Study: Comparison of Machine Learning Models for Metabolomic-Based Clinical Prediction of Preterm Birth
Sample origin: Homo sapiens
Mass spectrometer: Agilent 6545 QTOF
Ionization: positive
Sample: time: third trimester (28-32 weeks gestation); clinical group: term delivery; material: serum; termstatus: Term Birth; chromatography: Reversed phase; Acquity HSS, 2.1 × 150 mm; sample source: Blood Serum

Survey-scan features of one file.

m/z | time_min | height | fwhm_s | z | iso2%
418.163 | 9.45 | 8.6e2 | 3 | - | -
336.194 | 9.45 | 7.9e2 | 3 | - | -
360.147 | 9.45 | 6.2e2 | 3 | - | -
157.575 | 9.45 | 5.7e2 | 3 | - | -
258.080 | 9.45 | 5.3e2 | 4 | - | -
250.179 | 9.45 | 3.8e2 | 7 | - | -
305.208 | 9.45 | 7.8e2 | 9 | - | -
325.175 | 9.45 | 3.0e2 | 2 | - | -
367.208 | 9.45 | 2.9e2 | 2 | - | -
485.144 | 9.46 | 6.3e2 | 4 | - | -
229.099 | 9.46 | 3.4e2 | 3 | - | -
478.291 | 9.47 | 2.9e2 | 2 | - | -
505.315 | 9.49 | 1.4e3 | 13 | 2 | -
387.270 | 9.49 | 2.7e2 | 3 | - | -
502.837 | 9.49 | 3.7e2 | 11 | - | -
305.910 | 9.49 | 2.7e2 | 3 | - | -
72.938 | 9.49 | 2.7e2 | 5 | - | -
506.318 | 9.50 | 3.2e2 | 4 | - | -
484.305 | 9.50 | 3.2e2 | 8 | - | -
359.218 | 9.51 | 1.1e3 | 5 | - | -
295.187 | 9.51 | 3.7e2 | 6 | - | -
317.171 | 9.51 | 6.2e2 | 4 | - | -
249.182 | 9.52 | 1.4e3 | 5 | - | -
215.582 | 9.52 | 7.3e2 | 3 | - | -
319.223 | 9.52 | 4.9e2 | 33 | - | -
332.137 | 9.52 | 7.3e2 | 4 | - | -
310.156 | 9.52 | 4.5e2 | 3 | - | -
100.076 | 9.52 | 3.1e2 | 3 | - | -
177.080 | 9.52 | 3.0e2 | 3 | - | -
208.133 | 9.52 | 2.9e2 | 3 | - | -
223.988 | 9.52 | 2.6e2 | 3 | - | -
279.155 | 9.53 | 1.0e3 | 4 | - | -
280.149 | 9.53 | 7.4e2 | 4 | - | -
480.825 | 9.54 | 5.1e2 | 11 | - | -
214.917 | 9.54 | 3.4e2 | 7 | - | -
616.460 | 9.54 | 2.5e2 | 2 | - | -
644.401 | 9.55 | 4.1e2 | 10 | - | -
200.201 | 9.56 | 5.7e2 | 4 | - | -
78.999 | 9.56 | 4.1e2 | 6 | - | -
472.312 | 9.56 | 2.7e2 | 4 | - | -
459.314 | 9.56 | 3.0e2 | 3 | - | -
357.277 | 9.57 | 3.8e2 | 3 | - | -
482.322 | 9.58 | 6.4e2 | 5 | - | -
383.166 | 9.58 | 4.2e2 | 4 | - | -
209.153 | 9.58 | 3.4e2 | 3 | - | -
412.319 | 9.58 | 2.7e2 | 7 | - | -
644.902 | 9.58 | 2.4e2 | 3 | - | -
458.811 | 9.58 | 5.3e2 | 13 | - | -
566.319 | 9.58 | 4.3e2 | 5 | - | -
450.297 | 9.58 | 3.8e2 | 6 | - | -
544.337 | 9.59 | 1.3e3 | 4 | - | -
291.646 | 9.59 | 5.9e2 | 5 | - | -
461.791 | 9.60 | 1.1e3 | 11 | - | -
231.907 | 9.60 | 2.7e2 | 3 | - | -
622.390 | 9.60 | 5.6e2 | 11 | 2 | -
99.968 | 9.61 | 2.8e2 | 3 | - | -
167.013 | 9.61 | 2.8e2 | 9 | - | -
313.096 | 9.63 | 3.6e2 | 3 | - | -
138.980 | 9.63 | 3.6e2 | 7 | - | -
126.960 | 9.63 | 3.0e2 | 6 | - | -
145.955 | 9.63 | 2.8e2 | 3 | - | -
157.083 | 9.64 | 1.2e3 | 102 | - | -
500.273 | 9.64 | 7.8e2 | 4 | - | -
284.330 | 9.64 | 5.2e2 | 12 | - | -
179.106 | 9.65 | 5.8e2 | 3 | - | -
182.961 | 9.65 | 3.0e2 | 2 | - | -
291.231 | 9.65 | 7.7e2 | 4 | - | -
600.376 | 9.65 | 7.6e2 | 12 | 2 | -
453.244 | 9.65 | 6.1e2 | 3 | - | -
78.999 | 9.65 | 3.5e2 | 3 | - | -
855.563 | 9.65 | 3.4e2 | 10 | - | -
235.168 | 9.65 | 3.4e2 | 4 | - | -
194.117 | 9.65 | 3.0e2 | 4 | - | -
367.173 | 9.65 | 2.4e2 | 2 | - | -
526.295 | 9.66 | 7.5e2 | 5 | - | -
258.623 | 9.66 | 6.2e2 | 4 | - | -
605.385 | 9.66 | 3.6e2 | 5 | - | -
223.987 | 9.66 | 3.0e2 | 4 | - | -
437.299 | 9.66 | 2.4e2 | 3 | - | -
64.016 | 9.66 | 3.3e2 | 7 | - | -
524.273 | 9.67 | 4.8e2 | 3 | - | -
428.285 | 9.67 | 3.6e2 | 5 | - | -
110.008 | 9.67 | 3.4e2 | 15 | - | -
270.623 | 9.68 | 5.2e2 | 3 | - | -
436.798 | 9.68 | 4.9e2 | 13 | - | -
139.987 | 9.69 | 3.6e2 | 3 | - | -
579.365 | 9.69 | 3.0e2 | 5 | - | -
117.960 | 9.70 | 2.6e2 | 2 | - | -
293.150 | 9.70 | 3.2e2 | 3 | - | -
200.201 | 9.71 | 1.1e3 | 4 | - | -
525.301 | 9.71 | 7.5e2 | 8 | - | -
578.863 | 9.71 | 7.2e2 | 13 | - | -
412.319 | 9.71 | 3.0e2 | 4 | - | -
575.885 | 9.71 | 3.9e2 | 5 | - | -
569.341 | 9.71 | 3.4e2 | 3 | - | -
619.254 | 9.72 | 3.7e2 | 3 | - | -
303.646 | 9.72 | 3.2e2 | 4 | - | -
627.297 | 9.72 | 9.3e2 | 4 | 1 | -
289.631 | 9.72 | 9.1e2 | 5 | - | -
287.129 | 9.72 | 7.8e2 | 5 | - | -
287.632 | 9.72 | 7.2e2 | 4 | - | -
289.134 | 9.72 | 5.9e2 | 4 | - | -
590.320 | 9.72 | 4.9e2 | 3 | - | -
347.217 | 9.72 | 3.5e2 | 6 | - | -
539.312 | 9.73 | 1.3e3 | 3 | 2 | -
568.337 | 9.73 | 9.9e2 | 5 | - | -
610.307 | 9.73 | 8.7e2 | 4 | - | -
621.280 | 9.73 | 7.1e2 | 5 | - | -
414.785 | 9.73 | 5.3e2 | 9 | - | -
440.279 | 9.73 | 4.0e2 | 9 | - | -
551.311 | 9.73 | 5.3e2 | 3 | - | -
330.117 | 9.73 | 3.8e2 | 5 | - | -
578.362 | 9.74 | 1.2e3 | 13 | - | -
604.290 | 9.74 | 8.7e2 | 6 | - | -
811.536 | 9.74 | 5.8e2 | 11 | 1 | -
288.633 | 9.74 | 1.6e3 | 5 | - | -
453.244 | 9.74 | 9.8e2 | 3 | - | -
299.218 | 9.74 | 7.5e2 | 5 | - | -
347.179 | 9.74 | 4.6e2 | 3 | - | -
300.632 | 9.75 | 4.1e2 | 4 | - | -
250.178 | 9.76 | 4.6e2 | 25 | - | -
78.999 | 9.76 | 3.9e2 | 4 | - | -
412.318 | 9.76 | 2.8e2 | 3 | - | -
112.955 | 9.77 | 2.6e2 | 2 | - | -
556.349 | 9.77 | 1.4e3 | 13 | 1 | -
291.192 | 9.77 | 5.3e2 | 10 | - | -
255.175 | 9.77 | 4.2e2 | 4 | - | -
368.193 | 9.77 | 3.0e2 | 2 | - | -
339.191 | 9.78 | 2.9e2 | 3 | - | -
219.195 | 9.78 | 4.5e2 | 3 | - | -
70.493 | 9.78 | 2.9e2 | 2 | - | -
307.166 | 9.79 | 1.1e3 | 4 | - | -
314.341 | 9.79 | 5.6e2 | 9 | - | -
327.213 | 9.80 | 5.7e2 | 3 | - | -
411.270 | 9.81 | 5.5e2 | 4 | - | -
113.963 | 9.81 | 3.8e2 | 21 | - | -
325.176 | 9.81 | 3.7e2 | 3 | - | -
377.172 | 9.81 | 3.5e2 | 6 | - | -
454.291 | 9.81 | 4.9e2 | 4 | - | -
352.199 | 9.81 | 3.9e2 | 2 | - | -
556.851 | 9.82 | 7.8e2 | 13 | - | -
768.513 | 9.82 | 4.3e2 | 10 | - | -
553.871 | 9.82 | 4.0e2 | 10 | - | -
214.917 | 9.82 | 3.2e2 | 6 | - | -
347.160 | 9.83 | 1.5e3 | 11 | 1 | -
279.194 | 9.83 | 1.0e3 | 4 | - | -
184.003 | 9.83 | 3.9e2 | 20 | - | -
738.504 | 9.83 | 3.0e2 | 4 | - | -
105.953 | 9.83 | 3.0e2 | 3 | - | -
767.511 | 9.84 | 1.1e3 | 12 | - | -
110.008 | 9.84 | 3.5e2 | 10 | - | -
182.961 | 9.84 | 3.3e2 | 5 | - | -
391.163 | 9.84 | 3.4e2 | 3 | - | -
139.987 | 9.84 | 3.1e2 | 9 | - | -
395.752 | 9.85 | 7.3e2 | 11 | - | -
737.500 | 9.85 | 6.0e2 | 10 | - | -
202.591 | 9.85 | 4.3e2 | 3 | - | -
167.013 | 9.85 | 3.3e2 | 8 | - | -
99.968 | 9.86 | 3.5e2 | 21 | - | -
126.963 | 9.86 | 3.0e2 | 10 | - | -
263.198 | 9.87 | 4.0e2 | 4 | - | -
100.075 | 9.87 | 3.4e2 | 3 | - | -
673.424 | 9.87 | 3.7e2 | 8 | - | -
395.250 | 9.88 | 1.6e3 | 11 | - | -
531.858 | 9.88 | 5.0e2 | 10 | - | -
101.071 | 9.89 | 3.5e2 | 12 | - | -
651.409 | 9.90 | 4.9e2 | 15 | - | -
70.493 | 9.90 | 3.5e2 | 10 | - | -
339.213 | 9.91 | 6.9e2 | 3 | - | -
117.960 | 9.91 | 2.9e2 | 3 | - | -
126.964 | 9.91 | 2.9e2 | 2 | - | -
509.845 | 9.92 | 5.5e2 | 14 | - | -
270.315 | 9.92 | 3.7e2 | 6 | - | -
64.015 | 9.92 | 3.1e2 | 6 | - | -
523.345 | 9.92 | 2.8e2 | 2 | - | -
373.236 | 9.92 | 5.9e2 | 12 | - | -
501.332 | 9.92 | 3.8e2 | 9 | - | -
513.326 | 9.93 | 4.9e2 | 11 | - | -
214.917 | 9.93 | 3.4e2 | 4 | - | -
651.911 | 9.94 | 3.6e2 | 13 | - | -
274.179 | 9.95 | 1.1e3 | 4 | - | -
218.106 | 9.95 | 6.8e2 | 4 | - | -
317.207 | 9.95 | 3.8e2 | 5 | - | -
489.338 | 9.95 | 1.3e3 | 8 | 1 | -
197.593 | 9.95 | 8.3e2 | 4 | - | -
315.194 | 9.95 | 7.7e2 | 4 | - | -
177.080 | 9.95 | 5.6e2 | 3 | - | -
236.095 | 9.95 | 4.4e2 | 3 | - | -
400.125 | 9.96 | 6.1e2 | 3 | - | -
349.168 | 9.96 | 5.2e2 | 3 | - | -
368.218 | 9.96 | 4.1e2 | 2 | - | -
452.124 | 9.96 | 2.6e2 | 2 | - | -
449.148 | 9.97 | 7.8e2 | 4 | - | -
332.138 | 9.97 | 7.2e2 | 3 | - | -
410.147 | 9.97 | 4.7e2 | 4 | - | -
435.134 | 9.97 | 3.9e2 | 3 | - | -
639.384 | 9.97 | 3.6e2 | 4 | - | -
206.101 | 9.97 | 1.5e3 | 4 | 2 | -
332.221 | 9.97 | 1.1e3 | 4 | - | -
510.346 | 9.97 | 4.0e2 | 7 | - | -
546.354 | 9.97 | 3.9e2 | 3 | - | -
408.121 | 9.97 | 3.7e2 | 2 | - | -
165.054 | 9.97 | 3.2e2 | 3 | - | -
215.106 | 9.98 | 1.6e3 | 4 | 2 | -
249.183 | 9.98 | 1.2e3 | 5 | - | -
328.178 | 9.98 | 8.4e2 | 3 | - | -
165.075 | 9.98 | 4.9e2 | 3 | - | -
114.956 | 9.98 | 3.4e2 | 1 | - | -
221.116 | 9.98 | 3.2e2 | 3 | - | -
203.107 | 9.98 | 3.9e2 | 3 | - | -
370.257 | 9.99 | 6.7e2 | 4 | - | -
305.208 | 10.00 | 4.8e2 | 10 | - | -
479.318 | 10.00 | 4.7e2 | 12 | - | -
78.999 | 10.00 | 3.9e2 | 11 | - | -
629.396 | 10.02 | 7.8e2 | 11 | 2 | -
223.987 | 10.02 | 4.1e2 | 12 | - | -
490.812 | 10.02 | 1.3e3 | 12 | 2 | -
319.223 | 10.02 | 3.2e2 | 4 | - | -
476.273 | 10.03 | 1.1e3 | 4 | - | -
246.623 | 10.03 | 7.8e2 | 4 | - | -
539.317 | 10.03 | 3.6e2 | 6 | - | -
488.334 | 10.03 | 3.6e2 | 10 | - | -
269.208 | 10.04 | 6.3e2 | 9 | - | -
70.493 | 10.04 | 3.4e2 | 6 | - | -
477.276 | 10.04 | 3.2e2 | 2 | - | -
126.964 | 10.04 | 2.8e2 | 8 | - | -
487.832 | 10.05 | 7.3e2 | 12 | - | -
505.310 | 10.05 | 3.3e2 | 5 | - | -
64.016 | 10.05 | 2.9e2 | 8 | - | -
429.142 | 10.05 | 8.5e2 | 4 | - | -
145.955 | 10.05 | 3.6e2 | 4 | - | -
457.306 | 10.06 | 4.7e2 | 9 | - | -
214.917 | 10.06 | 3.6e2 | 4 | - | -
279.155 | 10.06 | 2.9e2 | 3 | - | -
608.385 | 10.06 | 2.8e2 | 4 | - | -
327.192 | 10.07 | 9.2e2 | 6 | - | -
203.971 | 10.07 | 2.5e2 | 4 | - | -
469.300 | 10.07 | 4.7e2 | 12 | - | -
70.991 | 10.08 | 1.3e3 | 200 | - | -
466.321 | 10.08 | 4.3e2 | 10 | - | -
279.194 | 10.08 | 2.9e2 | 2 | - | -
202.591 | 10.08 | 5.6e2 | 4 | - | -
604.906 | 10.08 | 3.4e2 | 9 | - | -
110.008 | 10.09 | 2.4e2 | 3 | - | -
339.191 | 10.09 | 3.6e2 | 3 | - | -
140.995 | 10.09 | 3.0e2 | 2 | - | -
78.999 | 10.09 | 2.7e2 | 6 | - | -
913.603 | 10.09 | 2.7e2 | 4 | - | -
607.383 | 10.10 | 1.0e3 | 13 | 2 | -
465.819 | 10.10 | 7.2e2 | 14 | - | -
467.260 | 10.11 | 7.1e2 | 6 | - | -
100.076 | 10.11 | 3.1e2 | 4 | - | -
309.622 | 10.11 | 3.6e2 | 2 | - | -
99.969 | 10.11 | 3.2e2 | 7 | - | -
349.059 | 10.12 | 3.7e2 | 3 | - | -
297.146 | 10.13 | 1.1e3 | 7 | 2 | -
597.280 | 10.13 | 6.8e2 | 6 | - | -
298.144 | 10.13 | 6.5e2 | 6 | - | -
586.307 | 10.13 | 8.7e2 | 4 | - | -
580.290 | 10.13 | 7.9e2 | 5 | - | -
445.311 | 10.13 | 4.2e2 | 5 | - | -
295.643 | 10.13 | 4.1e2 | 4 | - | -
515.312 | 10.14 | 9.6e2 | 4 | 2 | -
603.297 | 10.14 | 7.2e2 | 5 | - | -
276.633 | 10.14 | 5.1e2 | 6 | - | -
618.246 | 10.14 | 2.9e2 | 3 | - | -
267.172 | 10.14 | 8.5e2 | 4 | - | -
309.181 | 10.14 | 4.6e2 | 3 | - | -
296.145 | 10.14 | 3.4e2 | 3 | - | -
568.335 | 10.15 | 9.4e2 | 4 | - | -
98.984 | 10.15 | 4.2e2 | 2 | - | -
292.654 | 10.16 | 7.5e2 | 7 | - | -
582.892 | 10.16 | 3.8e2 | 11 | - | -
329.207 | 10.16 | 3.7e2 | 8 | - | -
110.008 | 10.16 | 3.3e2 | 4 | - | -
585.370 | 10.17 | 1.3e3 | 15 | 2 | -
595.255 | 10.17 | 3.1e2 | 4 | - | -
636.435 | 10.19 | 5.3e2 | 12 | - | -
447.287 | 10.19 | 3.9e2 | 12 | - | -
586.373 | 10.19 | 3.6e2 | 9 | - | -
444.307 | 10.19 | 3.5e2 | 6 | - | -
435.293 | 10.19 | 3.4e2 | 7 | - | -
160.952 | 10.19 | 3.2e2 | 2 | - | -
212.053 | 10.20 | 3.7e2 | 3 | - | -
635.432 | 10.20 | 1.6e3 | 10 | - | -
561.381 | 10.20 | 3.5e2 | 7 | - | -
91.007 | 10.21 | 1.1e3 | 196 | - | -
869.578 | 10.21 | 4.5e2 | 12 | - | -
369.098 | 10.22 | 4.7e2 | 3 | - | -
126.963 | 10.23 | 3.3e2 | 12 | - | -
249.182 | 10.23 | 3.2e2 | 2 | - | -
560.879 | 10.23 | 6.2e2 | 15 | - | -
371.094 | 10.23 | 2.9e2 | 2 | - | -
343.223 | 10.24 | 1.1e3 | 4 | 1 | -
319.223 | 10.24 | 9.3e2 | 4 | - | -
544.336 | 10.24 | 4.6e2 | 5 | - | -
138.980 | 10.24 | 4.6e2 | 45 | - | -
160.955 | 10.24 | 2.8e2 | 2 | - | -
522.354 | 10.25 | 1.1e3 | 5 | 1 | -
280.654 | 10.25 | 4.6e2 | 5 | - | -
475.959 | 10.25 | 2.6e2 | 2 | - | -
443.806 | 10.25 | 5.7e2 | 12 | - | -
85.941 | 10.25 | 2.8e2 | 4 | - | -
214.917 | 10.26 | 3.2e2 | 9 | - | -
345.166 | 10.27 | 5.1e2 | 4 | - | -
101.071 | 10.27 | 3.9e2 | 17 | - | -
250.178 | 10.27 | 3.6e2 | 23 | - | -
92.005 | 10.27 | 4.7e2 | 60 | - | -
287.197 | 10.28 | 5.2e2 | 4 | - | -
64.016 | 10.29 | 3.3e2 | 6 | - | -
825.552 | 10.29 | 6.5e2 | 11 | - | -
243.135 | 10.29 | 4.7e2 | 6 | - | -
204.138 | 10.30 | 6.2e2 | 4 | - | -
539.368 | 10.30 | 3.8e2 | 10 | - | -
680.430 | 10.30 | 3.8e2 | 11 | - | -
184.003 | 10.30 | 3.6e2 | 18 | - | -
421.793 | 10.31 | 5.4e2 | 10 | - | -
530.353 | 10.31 | 4.2e2 | 7 | - | -
541.846 | 10.31 | 1.3e3 | 12 | 2 | -
90.976 | 10.31 | 4.2e2 | 49 | - | -
425.273 | 10.31 | 3.2e2 | 9 | - | -
826.556 | 10.31 | 2.8e2 | 6 | - | -
412.319 | 10.31 | 2.7e2 | 3 | - | -
538.866 | 10.32 | 5.7e2 | 14 | - | -
114.956 | 10.32 | 3.2e2 | 8 | - | -
112.018 | 10.32 | 3.0e2 | 9 | - | -
145.955 | 10.33 | 3.2e2 | 9 | - | -
167.013 | 10.33 | 3.1e2 | 8 | - | -
480.307 | 10.34 | 1.1e3 | 4 | 1 | -
225.910 | 10.34 | 2.5e2 | 3 | - | -
502.289 | 10.34 | 4.2e2 | 3 | - | -
78.999 | 10.35 | 3.8e2 | 17 | - | -
592.409 | 10.35 | 3.6e2 | 8 | - | -
198.601 | 10.35 | 6.0e2 | 3 | - | -
157.575 | 10.36 | 5.1e2 | 3 | - | -
461.283 | 10.36 | 3.4e2 | 10 | - | -
85.941 | 10.36 | 2.9e2 | 4 | - | -
591.406 | 10.36 | 1.2e3 | 10 | - | -
795.542 | 10.36 | 3.8e2 | 7 | - | -
399.174 | 10.37 | 1.3e3 | 4 | 1 | -
393.157 | 10.37 | 8.6e2 | 4 | - | -
438.296 | 10.37 | 7.3e2 | 4 | - | -
639.385 | 10.37 | 6.1e2 | 3 | - | -
291.089 | 10.37 | 3.8e2 | 2 | - | -
460.277 | 10.37 | 2.6e2 | 3 | - | -
416.164 | 10.37 | 8.5e2 | 3 | - | -
249.184 | 10.37 | 7.6e2 | 4 | - | -
410.146 | 10.37 | 5.4e2 | 3 | - | -
658.417 | 10.37 | 5.3e2 | 11 | 2 | -
508.338 | 10.37 | 4.8e2 | 11 | - | -
215.106 | 10.37 | 4.5e2 | 1 | - | -
203.580 | 10.37 | 4.4e2 | 2 | - | -
409.266 | 10.37 | 4.2e2 | 10 | - | -
333.145 | 10.38 | 6.9e2 | 3 | - | -
354.262 | 10.38 | 5.0e2 | 4 | - | -
328.178 | 10.38 | 4.9e2 | 3 | - | -
221.116 | 10.38 | 4.3e2 | 3 | - | -
347.181 | 10.38 | 4.2e2 | 2 | - | -
224.092 | 10.39 | 6.7e2 | 4 | - | -
285.153 | 10.40 | 7.6e2 | 4 | 2 | -
531.352 | 10.40 | 7.5e2 | 4 | - | -
64.016 | 10.40 | 2.8e2 | 3 | - | -
533.363 | 10.41 | 4.4e2 | 4 | - | -
365.135 | 10.41 | 1.2e3 | 4 | - | -
402.759 | 10.41 | 6.7e2 | 11 | - | -
412.319 | 10.41 | 2.9e2 | 6 | - | -
489.338 | 10.42 | 7.6e2 | 4 | - | -
516.853 | 10.42 | 6.2e2 | 13 | 2 | -
781.526 | 10.42 | 8.9e2 | 11 | - | -
636.404 | 10.42 | 7.8e2 | 13 | - | -
445.312 | 10.44 | 1.5e3 | 3 | - | -
263.198 | 10.44 | 1.5e3 | 6 | - | -
402.258 | 10.44 | 1.5e3 | 12 | - | -
140.951 | 10.44 | 7.0e2 | 70 | - | -
341.207 | 10.44 | 4.8e2 | 6 | - | -
247.227 | 10.44 | 3.9e2 | 3 | - | -
782.529 | 10.44 | 3.7e2 | 9 | - | -
289.641 | 10.46 | 7.1e2 | 6 | - | -
104.106 | 10.46 | 4.3e2 | 5 | - | -
100.075 | 10.47 | 3.1e2 | 3 | - | -
611.913 | 10.48 | 3.4e2 | 7 | - | -
636.906 | 10.49 | 5.0e2 | 16 | - | -
114.956 | 10.49 | 2.5e2 | 3 | - | -
249.124 | 10.50 | 7.4e2 | 3 | - | -
476.319 | 10.50 | 4.4e2 | 3 | - | -
322.236 | 10.50 | 7.2e2 | 3 | - | -
459.293 | 10.50 | 6.6e2 | 4 | - | -
482.358 | 10.52 | 3.5e2 | 5 | - | -
486.327 | 10.52 | 4.1e2 | 6 | - | -
298.345 | 10.53 | 4.1e2 | 27 | - | -
412.320 | 10.53 | 2.8e2 | 5 | - | -
495.342 | 10.54 | 4.8e2 | 11 | - | -
547.379 | 10.55 | 5.8e2 | 9 | - | -
64.015 | 10.55 | 3.1e2 | 3 | - | -
283.187 | 10.56 | 4.0e2 | 3 | - | -
737.500 | 10.56 | 1.2e3 | 11 | 1 | -
614.391 | 10.56 | 1.2e3 | 11 | 2 | -
494.840 | 10.57 | 7.5e2 | 12 | - | -
274.273 | 10.57 | 2.6e2 | 2 | - | -
592.879 | 10.57 | 8.4e2 | 13 | - | -
